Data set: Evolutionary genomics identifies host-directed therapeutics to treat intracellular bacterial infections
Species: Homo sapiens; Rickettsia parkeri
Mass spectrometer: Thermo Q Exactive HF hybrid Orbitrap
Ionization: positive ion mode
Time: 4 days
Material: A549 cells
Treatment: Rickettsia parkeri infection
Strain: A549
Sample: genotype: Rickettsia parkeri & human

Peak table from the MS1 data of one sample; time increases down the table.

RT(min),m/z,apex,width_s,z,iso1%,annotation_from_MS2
8.08,135.096,3.3e6,3,-,-,
8.09,90.055,1.3e8,3,1,3,C3H8NO2+
8.10,93.074,3.1e8,3,1,4,
8.11,93.074,3.8e8,3,1,1,
8.11,533.269,3.2e6,3,1,28,C23H38N6NaO7+
8.12,335.095,1.2e7,3,1,11,
8.12,137.038,3.7e6,6,1,4,
8.13,93.074,1.6e8,2,1,3,
8.13,269.161,3.6e6,4,1,12,
8.17,305.098,4.7e6,3,1,11,
8.21,129.066,6.2e6,1,-,-,C5H9N2O2+
8.23,129.066,1.1e7,3,1,5,C5H9N2O2+
8.24,203.175,9.5e6,3,1,11,C10H23N2O2+
8.24,217.118,1.5e7,3,1,11,C9H17N2O4+
8.24,175.108,1.3e7,3,1,7,
8.24,197.090,4.7e6,3,1,7,
8.25,120.065,8.9e7,3,1,5,C4H10NO3+
8.25,102.055,1.2e7,3,1,5,
8.26,74.060,5.8e6,3,1,4,
8.26,118.065,4.8e6,12,-,-,
8.26,93.074,4.3e6,8,-,-,
8.27,335.095,4.5e6,3,1,15,
8.28,173.092,2.5e7,3,1,7,
8.31,247.129,5.4e6,3,1,11,Val-Glu; C10H18N2O5 [M+H]+
8.31,112.087,1.2e8,5,1,6,C5H9N3 [M+H]+
8.31,95.060,2.0e7,5,1,5,C5H7N2+
8.34,161.092,1.2e7,3,1,7,C6H13N2O3+
8.34,233.113,3.7e6,3,1,10,
8.34,179.048,1.3e7,4,1,6,Cys-gly; C5H10N2O3S [M+H]+
8.36,205.118,7.0e6,3,1,8,
8.36,76.039,9.4e6,1,-,-,
8.36,118.065,4.8e6,7,-,-,
8.37,161.128,1.8e7,4,1,7,C7H17N2O2+
8.37,144.102,3.7e6,4,1,8,
8.38,132.077,7.9e6,9,-,-,
8.39,122.081,3.6e6,10,1,5,
8.40,76.039,1.9e7,4,1,2,
8.40,247.129,3.7e6,3,1,11,
8.42,406.132,6.7e7,4,1,15,
8.43,384.150,1.1e7,3,1,17,Gal.beta.1-4GlcNAc; C14H25NO11 [M+H]+
8.43,401.176,3.5e6,3,1,15,
8.43,246.145,5.1e6,3,1,12,C10H20N3O4+
8.45,118.065,4.7e6,2,-,-,
8.49,245.113,1.5e7,3,1,11,C10H17N2O5+
8.49,118.065,4.6e6,3,-,-,
8.50,132.077,6.9e6,7,-,-,
8.52,118.065,4.4e6,9,-,-,
8.52,375.198,4.0e6,3,1,14,C14H27N6O6+
8.54,174.103,1.6e8,3,1,5,
8.54,196.085,2.6e7,3,1,5,
8.54,173.097,1.3e7,3,-,-,
8.54,347.199,7.5e6,3,1,11,
8.54,166.053,6.7e6,4,1,6,Methionine sulfoxide; C5H11NO3S [M+H]+
8.54,369.181,4.1e6,3,1,10,
8.55,157.077,5.1e6,3,1,5,
8.57,169.058,6.2e6,3,1,6,
8.58,147.076,9.8e7,3,1,5,C5H11N2O3+
8.58,130.050,4.2e7,3,1,5,
8.58,174.090,1.1e7,4,1,7,
8.59,152.108,2.3e8,4,1,6,
8.59,135.081,7.5e7,4,1,5,
8.59,151.101,1.9e7,3,-,-,
8.59,134.075,1.2e7,3,-,-,
8.59,89.076,9.0e6,3,1,4,
8.59,88.069,8.5e6,3,1,4,
8.59,84.044,6.3e6,3,1,5,
8.60,64.526,8.7e6,2,-,-,
8.60,104.107,7.5e6,2,1,7,C5H14NO+
8.61,280.092,3.0e7,3,1,9,
8.61,537.194,4.6e6,2,1,16,C16H40N2NaO12P2+
8.62,258.110,8.5e8,4,1,9,
8.62,515.213,2.2e7,2,1,18,C16H41N2O12P2+
8.62,259.107,3.1e6,4,-,-,
8.62,64.527,9.3e6,4,-,-,
8.62,64.527,6.7e6,3,-,-,
8.63,106.050,3.8e6,1,-,-,C3H8NO3+
8.64,203.102,5.1e6,5,1,10,
8.64,473.177,3.5e6,3,1,21,
8.64,88.069,3.3e6,3,-,-,
8.65,322.077,7.6e7,3,1,12,C11H16NO10+
8.66,106.050,1.4e7,3,1,4,C3H8NO3+
8.66,109.069,9.2e6,4,1,4,
8.67,132.077,9.5e6,3,-,-,
8.68,244.129,1.7e7,3,1,11,
8.68,219.097,1.3e7,3,1,10,
8.68,245.113,4.8e6,6,1,11,
8.68,344.058,4.7e6,6,-,-,C11H15NNaO10+
8.69,191.102,3.4e6,3,1,8,
8.70,132.077,1.0e7,2,-,-,
8.71,349.117,6.4e6,4,1,14,C12H21N4O6S+
8.72,133.061,2.1e7,3,1,4,
8.75,84.044,1.3e7,2,-,-,
8.76,159.149,3.2e6,4,1,9,C8H19N2O+
8.76,153.092,5.8e6,4,1,8,
8.77,385.128,1.2e7,4,1,16,S-adenosylhomocysteine; C14H20N6O5S [M+H]+
8.77,118.065,4.9e6,11,-,-,
8.78,148.060,4.3e8,3,1,5,glutamic acid; C5H9NO4 [M+H]+
8.78,151.079,1.0e8,3,1,5,
8.78,130.050,6.1e7,3,1,5,
8.78,84.044,3.1e7,2,1,1,
8.78,102.055,1.3e7,3,1,4,
8.78,133.069,1.2e7,3,1,6,
8.78,87.063,6.4e6,3,-,-,
8.78,150.073,4.8e6,3,-,-,
8.78,86.057,3.2e6,3,-,-,
8.78,332.147,5.5e6,3,1,12,
8.79,288.203,6.6e6,3,1,12,
8.82,176.103,1.6e8,5,1,6,
8.82,159.076,4.9e7,5,1,7,C6H11N2O3+
8.82,351.198,6.5e6,3,1,12,C12H27N6O6+
8.82,183.147,4.0e6,5,-,-,
8.82,113.071,4.0e6,5,1,6,C5H9N2O+
8.82,198.085,8.8e6,4,1,6,
8.82,100.076,6.8e6,2,1,6,
8.85,188.176,4.2e8,4,1,10,N1-Acetylspermidine; C9H21N3O [M+H]+
8.85,171.149,1.4e7,4,-,-,C9H19N2O+
8.85,100.076,7.3e6,2,1,5,
8.85,189.173,4.2e6,4,1,7,
8.88,118.065,4.8e6,2,1,11,
8.89,216.063,9.1e6,5,-,-,
8.91,170.092,1.2e7,7,1,8,
8.91,219.097,4.8e6,3,1,10,
8.91,310.113,3.8e6,4,1,13,C11H20NO9+
8.91,288.203,5.3e6,3,1,12,
8.93,380.112,1.8e7,3,1,16,
8.94,203.150,1.7e8,4,1,9,C8H18N4O2 [M+H]+
8.96,118.065,4.9e6,4,-,-,
8.98,290.134,5.6e6,3,1,13,
8.99,173.021,3.7e6,4,-,-,
9.00,118.065,4.5e6,3,-,-,
9.01,348.070,2.6e7,5,1,11,C10H15N5O7P+
9.01,132.077,1.1e7,9,-,-,
9.05,308.091,3.3e8,3,1,11,
9.05,615.174,7.8e6,3,1,26,
9.05,219.097,4.8e6,3,1,8,Gamma-Glutamylalanine; C8H14N2O5 [M+H]+
9.05,330.073,3.8e6,5,1,11,
9.05,741.908,3.5e6,4,2,65,
9.05,77.021,3.5e6,3,-,-,
9.06,742.159,3.5e6,3,1,5,
9.08,251.069,4.3e6,3,1,7,
9.09,231.097,1.4e7,3,1,10,
9.09,118.065,4.5e6,6,-,-,
9.10,288.203,3.8e6,3,1,15,
9.11,325.043,1.5e7,2,1,10,
9.12,353.123,1.5e7,1,-,-,
9.12,206.055,7.5e6,2,-,-,
9.12,339.108,4.4e6,1,-,-,
9.12,367.139,9.0e7,2,1,11,
9.12,170.058,1.1e7,2,-,-,
9.12,508.109,6.3e6,2,1,15,
9.13,184.073,1.8e9,3,1,5,C5H15NO4P+
9.13,125.000,5.7e6,3,-,-,C2H6O4P+
9.13,185.070,5.1e6,3,-,-,
9.13,86.096,3.8e6,2,-,-,
9.17,203.150,3.9e7,2,1,8,C8H19N4O2+
9.17,134.045,3.4e7,2,1,5,C4H8NO4+
9.17,98.984,1.7e7,3,-,-,
9.17,196.961,3.0e6,7,-,-,
9.18,188.176,2.5e7,3,1,9,N1-Acetylspermidine; C9H21N3O [M+H]+
9.18,206.152,5.0e6,4,2,22,
9.19,118.065,4.2e6,2,-,-,
9.21,179.128,9.6e6,3,2,20,
9.21,357.249,6.1e6,3,1,18,
9.22,185.128,1.1e7,3,2,19,
9.22,369.249,7.8e6,3,1,19,C18H33N4O4+
9.25,118.065,4.6e6,3,-,-,
9.28,285.168,5.4e6,3,2,26,
9.29,189.160,3.5e7,3,1,10,Nepsilon;nepsilon;nepsilon-trimethyllysine; C9H20N2O2 [M+H]+
9.30,279.198,1.4e7,3,2,29,
9.30,118.065,4.1e6,2,-,-,
9.30,246.181,1.9e7,3,1,11,
9.33,118.065,4.3e6,3,-,-,
9.36,72.081,7.1e6,3,1,4,
9.36,89.107,7.0e6,3,1,5,
9.36,353.211,5.5e6,3,2,34,
9.36,242.642,4.4e6,3,2,23,
9.37,312.179,7.5e6,3,3,52,
9.37,310.113,3.6e6,6,-,-,
9.38,249.108,7.5e6,3,1,10,
9.38,118.065,4.2e6,2,-,-,
9.40,417.270,3.8e6,3,1,21,
9.41,132.077,1.2e7,7,-,-,
9.41,277.103,6.1e6,2,1,12,.gamma.-Glutamyl-L-glutamic Acid; C10H16N2O7 [M+H]+
9.41,118.065,4.7e6,5,-,-,
9.41,204.087,3.1e6,5,1,8,
9.41,156.077,6.6e7,3,1,7,histidine; C6H9N3O2 [M+H]+
9.41,205.155,4.0e7,3,1,10,C9H21N2O3+
9.41,110.071,6.8e6,3,1,6,C5H8N3+
9.42,306.129,3.1e6,3,1,12,
9.44,188.115,1.1e7,3,2,19,
9.44,375.223,4.9e6,3,1,19,C16H31N4O6+
9.44,220.081,3.2e6,14,1,9,C8H13NO6 [M+H]+
9.46,282.118,3.8e6,3,1,11,C10H20NO8+
9.47,566.353,3.7e6,4,2,60,
9.49,175.119,6.2e7,3,1,6,Arginine; C6H14N4O2 [M+H]+
9.49,182.163,5.6e7,3,1,6,
9.49,132.077,1.3e7,10,-,-,
9.49,181.156,1.2e7,2,-,-,
9.49,191.066,5.4e6,3,1,6,
9.49,118.065,4.3e6,2,-,-,
9.52,574.094,6.1e6,3,1,19,
9.52,348.177,5.1e6,3,2,33,
9.54,244.165,4.2e6,8,1,13,C11H22N3O3+
9.57,184.073,2.5e8,23,1,5,C5H15NO4P+
9.57,147.113,9.7e7,2,1,6,
9.57,130.086,2.5e7,2,1,7,C6H12NO2+
9.57,355.154,2.3e7,2,1,15,
9.57,275.052,1.3e7,3,1,9,
9.57,213.098,1.1e7,2,1,11,
9.57,155.163,1.1e7,2,1,7,
9.57,84.081,7.2e6,2,1,7,C5H10N+
9.58,276.119,1.6e7,3,1,11,C10H18N3O6+
9.59,118.065,4.3e6,3,-,-,
9.60,227.114,3.7e6,3,1,8,Carnosine; C9H14N4O3 [M+H]+
9.60,786.164,3.7e6,3,1,34,
9.61,364.065,4.0e6,3,1,12,
9.62,133.097,1.2e7,3,1,5,
9.62,116.071,7.1e6,3,1,6,C5H10NO2+
9.63,246.156,3.9e6,3,1,10,C9H20N5O3+
9.64,405.716,6.8e6,5,2,50,
9.64,504.585,4.4e6,3,3,82,
9.64,260.053,3.1e6,3,1,6,
9.65,132.077,9.4e6,7,-,-,
9.65,261.037,1.8e7,3,1,7,
9.65,98.984,8.5e6,3,-,-,
9.65,116.011,3.2e6,3,-,-,
9.66,278.063,1.7e7,3,1,7,
9.66,444.103,4.5e6,3,1,13,
9.67,293.098,1.2e7,3,1,11,EDTA; C10H16N2O8 [M+H]+
9.67,413.256,4.9e6,3,2,50,
9.67,538.588,3.5e6,3,3,83,
9.70,212.043,7.7e6,6,1,5,Phosphocreatine; C4H10N3O5P [M+H]+
9.71,118.065,4.4e6,6,-,-,
9.72,399.144,1.8e7,4,1,16,S-adenosyl-L-methionine; C15H23N6O5S [M]+
9.77,664.116,3.2e7,3,1,25,
9.79,123.055,6.8e6,33,-,-,Nicotinamide; C6H6N2O [M+H]+
9.80,204.134,5.6e6,3,1,9,
9.80,232.140,3.7e6,6,1,8,
9.80,261.037,3.3e6,4,1,8,
9.81,278.063,4.1e6,4,1,8,
9.82,276.155,8.6e6,3,1,12,C11H22N3O5+
9.82,118.065,4.5e6,6,-,-,
9.85,335.074,5.0e6,2,1,10,C9H20O11P+
9.86,223.075,7.1e6,3,1,7,
9.86,560.079,5.7e6,3,1,17,C15H24N5O14P2+
9.88,298.187,4.5e6,6,1,15,
9.88,118.065,4.2e6,2,-,-,
9.90,420.253,3.2e6,3,2,44,
9.91,608.088,2.6e7,3,1,21,
9.91,204.087,2.0e7,3,1,9,
9.91,625.115,1.1e7,3,1,21,
9.91,186.076,5.9e6,3,1,9,
9.91,138.055,3.7e6,3,1,6,C7H8NO2+
9.96,497.259,5.7e6,3,2,47,
9.96,340.081,3.3e6,3,1,11,
10.02,428.036,5.2e6,11,-,-,C10H16N5O10P2+
10.02,118.065,4.7e6,7,-,-,
10.05,584.089,2.3e7,3,1,18,Uridine diphosphate glucose; C15H24N2O17P2 [M+NH4]+
10.05,405.009,6.8e6,3,1,10,
10.07,325.160,4.4e6,3,1,14,
10.07,118.065,4.5e6,3,-,-,
10.10,427.095,1.0e7,3,1,16,
10.12,110.009,3.6e6,3,-,-,
10.12,151.035,1.8e7,8,-,-,
10.17,613.159,3.5e7,3,1,25,
10.17,484.116,7.0e6,3,1,18,
10.17,307.083,3.6e6,2,2,22,
10.20,744.082,4.8e6,3,1,24,
10.23,118.065,4.7e6,4,-,-,
10.25,341.003,5.4e6,4,1,8,C6H15O12P2+
10.25,322.993,3.2e6,4,1,7,C6H13O11P2+
10.27,598.068,1.8e7,3,1,18,C15H26N3O18P2+
10.27,405.009,3.5e6,3,1,9,
10.28,118.065,4.5e6,5,-,-,
10.29,151.035,2.1e7,6,1,4,
10.30,110.009,3.9e6,7,1,5,
10.30,128.019,3.3e6,2,1,12,
10.32,151.035,1.5e7,5,-,-,
10.40,118.065,4.6e6,4,-,-,
10.43,118.065,4.8e6,3,-,-,
10.52,118.065,4.7e6,6,-,-,
10.61,118.065,4.7e6,5,-,-,
10.66,123.055,5.6e6,29,-,-,Nicotinamide; C6H6N2O [M+H]+
10.72,118.065,4.7e6,2,-,-,
10.80,123.055,5.7e6,5,-,-,Nicotinamide; C6H6N2O [M+H]+
10.80,118.065,4.9e6,5,-,-,
10.99,118.065,5.0e6,2,-,-,
11.08,146.165,7.3e6,45,-,-,spermidine; C7H19N3 [M+H]+
11.08,118.065,4.8e6,3,-,-,
11.09,123.055,5.9e6,5,-,-,Nicotinamide; C6H6N2O [M+H]+
11.16,118.065,4.8e6,4,-,-,
11.19,118.065,5.0e6,3,-,-,
11.25,118.065,4.8e6,2,-,-,
11.28,118.065,5.1e6,4,-,-,
11.34,118.065,5.0e6,3,-,-,
11.43,118.065,5.0e6,7,-,-,
11.55,118.065,5.1e6,2,-,-,
11.55,123.055,7.0e6,46,-,-,Nicotinamide; C6H6N2O [M+H]+
11.62,118.065,5.0e6,6,-,-,
11.71,118.065,5.2e6,6,-,-,
11.78,118.065,4.7e6,2,-,-,
11.86,118.065,5.3e6,7,-,-,
11.92,118.065,5.0e6,3,-,-,
11.93,123.055,6.0e6,4,-,-,Nicotinamide; C6H6N2O [M+H]+
